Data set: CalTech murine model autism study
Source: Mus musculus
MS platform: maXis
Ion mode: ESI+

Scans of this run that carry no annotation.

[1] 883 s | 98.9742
above 33% of base peak at m/z 98.974.
8-33% at m/z 91.045.
below 8% at m/z 82.996, 87.005, 96.006.

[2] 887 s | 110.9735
above 33% of base peak at m/z 87.004, 88.002, 99.013, 110.973.

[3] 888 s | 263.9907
above 33% of base peak at m/z 175.975, 193.984, 203.971, 221.980.
8-33% at m/z 131.951, 132.961, 140.068, 145.011, 146.956, 149.959, 151.974, 157.962, 159.005, 163.021, 179.064, 195.005, 204.979, 205.971, 212.978, 217.016, 219.140, 221.032, 229.969, 246.896.
below 8% at m/z 102.971, 116.984, 142.950, 146.999, 149.993, 167.969, 184.882, 203.932, 205.996, 217.941, 222.022, 245.110.

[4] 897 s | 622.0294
above 33% of base peak at m/z 622.030.
8-33% at m/z 105.984, 237.993, 245.949, 282.978, 287.948, 288.839, 288.932, 364.447, 397.351, 484.894, 513.014, 518.823, 525.316, 560.898, 620.390.
below 8% at m/z 78.036, 135.003, 229.918, 266.879, 266.947, 274.942, 275.855, 311.944, 366.834, 381.950, 393.966, 416.983, 448.915, 464.900, 475.835, 500.722, 503.943, 528.312, 542.872, 577.932.

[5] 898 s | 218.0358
above 33% of base peak at m/z 98.975, 132.956, 150.969, 155.975, 192.974.
8-33% at m/z 90.946, 100.942, 111.984, 112.970, 116.984, 135.927, 142.950, 146.996, 159.009, 173.983, 174.962, 177.009, 191.989, 193.985, 195.020, 210.985.
below 8% at m/z 88.968, 93.068, 116.002, 127.053, 128.984, 134.959, 145.023, 151.969, 156.962, 158.936, 175.982, 183.015, 187.981, 201.973, 216.094.

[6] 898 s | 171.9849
above 33% of base peak at m/z 132.958, 155.973.
8-33% at m/z 88.953, 90.902, 90.946, 96.934, 100.943, 109.087, 111.984, 115.962, 116.924, 128.983, 130.994, 131.042, 131.931, 131.954, 132.006, 142.953, 149.957, 150.969, 153.959, 153.976, 159.953.
below 8% at m/z 112.942, 125.964, 128.942, 146.977, 148.970, 158.056.

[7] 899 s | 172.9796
above 33% of base peak at m/z 132.957, 142.954, 150.970, 155.974.
8-33% at m/z 88.952, 89.938, 90.950, 111.983, 113.945, 116.970, 121.002, 125.063, 130.961, 131.928, 131.968, 133.958, 141.959, 149.940, 153.983, 155.946, 156.976, 158.941, 159.956.
below 8% at m/z 80.943, 102.991, 113.964, 115.963, 117.966, 125.124, 129.993, 134.963, 143.083, 145.025, 149.000, 156.955, 168.974.

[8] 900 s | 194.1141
above 33% of base peak at m/z 132.958, 155.974.
8-33% at m/z 90.947, 107.048, 129.994, 130.959, 149.967, 150.965, 153.979, 171.989, 173.985.
below 8% at m/z 79.984, 80.999, 100.942, 101.941, 103.050, 109.988, 111.966, 111.987, 114.946, 120.076, 135.042, 140.957, 142.951, 143.956, 157.006, 158.940, 167.039, 167.970, 168.914, 169.989, 173.933, 174.146, 174.975, 188.965, 194.110.

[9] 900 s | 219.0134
above 33% of base peak at m/z 98.974, 217.104.
8-33% at m/z 74.934, 116.983, 117.989, 118.944, 121.009, 128.963, 130.998, 132.939, 132.954, 134.997, 142.952, 143.953, 149.981, 152.974, 158.907, 158.998, 168.985, 175.962, 177.006, 196.994, 217.076.
below 8% at m/z 77.039, 100.946, 103.004, 139.987, 140.960, 150.957, 161.938, 173.928, 176.977, 180.984, 186.925, 197.879, 201.863.

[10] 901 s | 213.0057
above 33% of base peak at m/z 90.947, 132.956, 142.954, 150.968, 173.961, 191.970.
8-33% at m/z 100.941, 129.975, 130.963, 149.959, 155.976, 171.988, 172.988, 175.079, 179.144, 189.974, 209.982.
below 8% at m/z 75.954, 80.946, 88.969, 89.057, 91.950, 100.990, 101.942, 108.912, 113.039, 116.987, 141.966, 144.000, 147.000, 168.927, 171.964, 172.915, 177.921, 194.002, 207.034.

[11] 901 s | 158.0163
above 33% of base peak at m/z 90.946, 98.973, 111.983, 116.983, 132.957, 142.951, 150.969, 155.973.
8-33% at m/z 100.941, 128.000, 129.997, 133.955, 139.999, 156.070.
below 8% at m/z 74.932, 93.071, 95.971, 97.967, 101.945, 111.045, 113.962, 115.946, 126.968, 128.981, 130.964, 130.995, 134.997, 143.959, 151.966.
